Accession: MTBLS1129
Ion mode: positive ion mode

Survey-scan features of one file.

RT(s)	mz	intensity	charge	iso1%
254	625.247	1.0e4	-	-
254	631.536	9.9e3	-	-
254	632.389	9.0e3	-	-
254	632.532	8.3e3	-	-
254	630.977	7.6e3	-	-
254	733.955	5.3e3	-	-
254	632.677	5.2e3	-	-
254	638.827	4.9e3	-	-
254	741.293	4.8e3	-	-
254	634.826	4.1e3	-	-
254	272.933	9.1e3	-	-
254	637.833	9.0e3	-	-
254	638.681	8.2e3	-	-
254	637.979	8.0e3	-	-
254	638.536	7.2e3	-	-
254	638.112	5.7e3	-	-
254	639.386	5.1e3	-	-
254	637.129	4.9e3	-	-
254	644.127	4.4e3	-	-
254	644.403	3.9e3	-	-
254	638.256	3.8e3	-	-
254	650.551	4.4e3	-	-
254	656.839	3.9e3	-	-
255	255.942	1.3e4	-	-
255	177.953	5.0e3	-	-
256	257.979	4.1e3	-	-
256	292.073	5.8e3	-	-
257	479.145	3.0e4	1	18
257	290.074	1.2e4	-	-
257	439.165	4.5e3	-	-
257	202.215	9.4e3	-	-
258	398.341	8.0e3	1	31
258	82.013	6.3e3	-	-
258	236.999	6.4e3	-	-
259	115.959	3.9e3	-	-
260	141.958	5.7e3	-	-
261	160.987	8.7e3	-	-
261	255.010	4.2e3	-	-
261	262.236	1.2e4	1	19
261	199.188	9.3e3	-	-
261	272.936	8.9e3	-	-
262	760.584	5.0e3	-	-
263	244.645	7.1e3	-	-
263	261.640	6.6e3	-	-
263	253.137	2.2e4	-	-
263	337.251	1.3e4	1	25
263	243.631	1.1e4	-	-
263	448.305	1.1e4	1	26
263	244.648	7.9e3	-	-
263	273.149	7.8e3	2	28
263	485.292	6.2e3	2	57
263	255.137	4.9e3	-	-
263	412.493	4.8e3	-	-
263	234.626	4.5e3	-	-
263	315.124	4.3e3	2	41
263	319.239	4.1e3	-	-
263	414.299	2.2e4	1	24
263	279.092	9.8e3	-	-
263	226.215	4.0e3	-	-
264	163.073	4.1e3	-	-
264	585.274	6.1e3	-	-
265	115.959	4.1e3	-	-
265	216.098	6.2e3	-	-
265	237.002	6.3e3	-	-
266	210.185	4.9e3	-	-
266	357.188	3.8e3	-	-
266	208.944	6.8e3	-	-
267	272.936	8.5e3	-	-
267	142.976	3.6e4	-	-
267	279.092	8.5e3	-	-
267	219.899	3.9e3	-	-
269	158.962	1.1e4	-	-
269	139.018	6.7e3	-	-
269	184.003	1.4e4	-	-
269	464.285	4.9e3	1	31
270	290.945	4.4e3	-	-
271	362.888	2.9e4	-	-
271	316.055	1.9e4	-	-
271	198.940	1.8e4	-	-
271	188.919	1.7e4	-	-
271	318.878	1.2e4	-	-
271	273.956	9.5e3	-	-
271	231.907	7.8e3	-	-
271	280.094	7.4e3	-	-
271	100.110	4.5e3	-	-
271	259.988	4.1e3	-	-
271	167.549	5.8e3	-	-
271	90.525	4.9e3	-	-
271	126.102	3.9e3	-	-
272	218.977	4.1e3	-	-
272	353.143	3.9e3	-	-
272	181.122	4.3e3	-	-
274	278.027	4.0e3	-	-
274	557.215	6.0e3	1	24
275	128.019	1.1e4	-	-
276	255.013	3.8e3	-	-
276	287.173	9.7e3	1	19
277	112.978	1.3e4	-	-
277	90.508	4.5e3	-	-
277	282.903	4.1e3	-	-
277	316.249	1.5e4	1	17
277	272.936	9.5e3	-	-
278	367.136	7.9e3	1	16
279	250.177	1.9e4	1	14
279	123.040	1.4e4	-	-
279	168.024	4.5e3	-	-
279	239.966	9.0e3	-	-
279	141.984	4.9e3	-	-
280	82.015	6.8e3	-	-
280	147.039	4.4e3	-	-
280	128.951	1.5e4	-	-
280	279.092	1.2e4	1	23
280	301.074	5.3e3	-	-
280	278.027	4.3e3	-	-
281	126.996	4.9e3	-	-
281	141.959	5.0e3	-	-
282	271.188	1.3e4	-	-
282	219.899	4.4e3	-	-
282	255.010	4.1e3	-	-
283	130.966	3.1e4	-	-
283	239.969	8.2e3	-	-
283	282.903	4.1e3	-	-
283	225.195	2.9e4	-	-
283	232.930	7.3e3	-	-
283	218.151	7.5e3	-	-
283	247.176	4.3e3	-	-
283	223.066	4.0e3	-	-
284	260.169	9.3e3	-	-
284	292.153	2.3e4	1	13
285	279.092	8.9e3	-	-
285	237.002	6.6e3	-	-
285	147.035	5.5e3	-	-
285	494.315	1.4e4	1	34
285	176.554	5.3e3	-	-
286	126.990	5.4e3	-	-
286	165.047	7.4e3	2	19
287	90.508	5.2e3	-	-
287	359.291	5.0e3	-	-
287	260.169	1.3e4	-	-
288	318.300	4.3e3	-	-
289	279.092	9.3e3	-	-
290	355.261	5.8e3	1	28
290	633.253	5.3e3	1	40
291	272.936	9.5e3	-	-
291	129.979	4.8e3	-	-
292	309.133	6.2e3	-	-
292	365.277	4.0e3	-	-
292	760.580	6.6e3	-	-
292	255.153	5.0e3	-	-
292	158.027	3.3e4	-	-
294	350.140	4.0e3	-	-
294	255.013	4.3e3	-	-
294	299.183	3.8e4	1	12
294	171.144	4.0e3	-	-
294	472.300	1.3e4	1	32
294	244.638	1.0e4	-	-
294	432.310	9.9e3	1	27
294	265.150	5.5e3	-	-
295	488.267	1.3e4	1	29
296	230.249	2.9e4	1	17
297	279.092	9.2e3	-	-
297	219.899	4.5e3	-	-
298	218.151	7.1e3	-	-
298	344.219	1.1e4	-	-
298	237.002	6.2e3	-	-
299	141.984	6.2e3	-	-
299	288.287	1.0e4	-	-
299	385.306	6.1e3	-	-
299	279.096	8.8e3	-	-
299	199.186	6.5e3	-	-
301	362.888	2.8e4	-	-
301	316.054	1.5e4	-	-
301	188.918	1.4e4	-	-
301	318.876	1.3e4	-	-
301	101.950	1.0e4	-	-
301	231.907	9.6e3	-	-
301	151.035	9.4e3	-	-
301	273.953	6.9e3	-	-
301	280.094	6.8e3	-	-
301	100.111	5.0e3	-	-
301	192.941	4.8e3	-	-
301	167.013	1.9e4	-	-
301	488.267	1.3e4	1	24
301	432.308	9.8e3	1	27
301	472.302	9.4e3	1	25
301	265.150	5.4e3	-	-
301	244.638	7.0e3	-	-
302	272.260	9.9e3	-	-
302	185.114	7.9e3	-	-
302	236.999	6.3e3	-	-
302	260.238	4.3e3	-	-
302	98.962	4.2e3	-	-
303	239.966	8.8e3	-	-
303	200.236	1.2e4	1	17
304	200.239	1.3e4	1	15
305	288.291	3.6e4	1	18
305	126.991	5.4e3	-	-
305	282.903	4.2e3	-	-
305	257.975	4.1e3	-	-
306	443.231	4.1e3	1	25
